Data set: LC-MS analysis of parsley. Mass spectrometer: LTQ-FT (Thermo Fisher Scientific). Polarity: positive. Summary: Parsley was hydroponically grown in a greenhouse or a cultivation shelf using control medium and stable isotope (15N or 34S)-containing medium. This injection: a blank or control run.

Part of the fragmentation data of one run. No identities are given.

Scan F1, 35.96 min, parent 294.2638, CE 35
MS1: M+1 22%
249.153: 999, 252.910: 82, 266.302: 43, 276.281: 31

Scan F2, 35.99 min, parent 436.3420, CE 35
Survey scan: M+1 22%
167.958: 54, 171.220: 46, 283.343: 33, 289.160: 37, 295.192: 46, 334.275: 46, 375.316: 46, 391.060: 204, 392.080: 999, 392.696: 43, 419.661: 237, 421.662: 190, 428.995: 45

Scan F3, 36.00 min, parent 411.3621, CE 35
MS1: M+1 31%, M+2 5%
159.170: 944, 177.181: 368, 201.217: 340, 267.308: 552, 271.237: 999, 295.259: 396, 296.719: 341, 327.337: 654, 329.065: 606, 353.301: 401, 358.390: 474, 365.301: 576, 370.264: 422, 383.248: 342

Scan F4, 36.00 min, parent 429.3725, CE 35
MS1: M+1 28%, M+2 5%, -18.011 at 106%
179.044: 55, 235.056: 39, 285.307: 100, 289.212: 136, 299.300: 97, 303.268: 74, 339.273: 39, 383.198: 132, 393.261: 77, 401.658: 65, 410.080: 74, 411.399: 999, 415.028: 124, 417.778: 49

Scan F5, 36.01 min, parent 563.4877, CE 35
174.834: 481, 251.295: 410, 255.176: 756, 312.904: 377, 323.342: 413, 371.954: 687, 511.147: 487, 519.051: 445, 535.112: 695, 543.109: 515, 545.963: 999, 548.292: 687

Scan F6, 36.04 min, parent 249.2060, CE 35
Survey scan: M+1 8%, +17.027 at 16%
96.879: 20, 114.946: 290, 116.986: 122, 173.002: 999, 175.048: 67, 190.967: 23, 202.897: 25, 205.076: 26, 221.115: 47, 231.038: 175

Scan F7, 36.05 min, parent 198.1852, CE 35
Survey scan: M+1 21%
68.928: 389, 80.895: 378, 82.950: 658, 92.904: 437, 94.967: 395, 96.961: 999, 99.945: 327, 107.024: 606, 110.941: 291, 113.946: 375, 121.061: 592, 125.017: 200, 127.979: 282, 179.983: 167

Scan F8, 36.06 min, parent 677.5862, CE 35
427.474: 497, 450.379: 587, 519.262: 498, 577.326: 733, 617.051: 862, 636.131: 495, 639.971: 634, 642.632: 679, 658.809: 635, 660.706: 724, 664.121: 999

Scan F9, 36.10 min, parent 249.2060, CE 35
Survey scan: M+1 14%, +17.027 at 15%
100.968: 25, 114.888: 330, 116.957: 84, 132.880: 29, 173.070: 999, 174.976: 96, 203.036: 33, 206.858: 23, 231.132: 130

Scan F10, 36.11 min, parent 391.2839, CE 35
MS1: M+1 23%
148.888: 999, 150.007: 428, 167.087: 145, 167.956: 120, 179.207: 102, 252.229: 108, 264.984: 162, 278.989: 240, 279.925: 438, 332.291: 180, 347.023: 163, 351.006: 150, 374.255: 389, 374.988: 241

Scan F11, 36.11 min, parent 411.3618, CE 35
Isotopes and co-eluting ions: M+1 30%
122.977: 267, 133.010: 353, 157.099: 285, 175.025: 285, 215.219: 320, 253.208: 679, 268.945: 321, 281.343: 285, 295.161: 566, 309.378: 481, 362.108: 393, 367.162: 303, 370.216: 999, 392.906: 889

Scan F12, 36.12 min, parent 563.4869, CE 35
254.875: 679, 311.373: 679, 325.337: 526, 370.953: 838, 429.204: 520, 440.855: 521, 482.401: 946, 505.310: 839, 519.002: 999, 541.023: 520, 544.835: 627, 545.568: 786, 554.043: 838
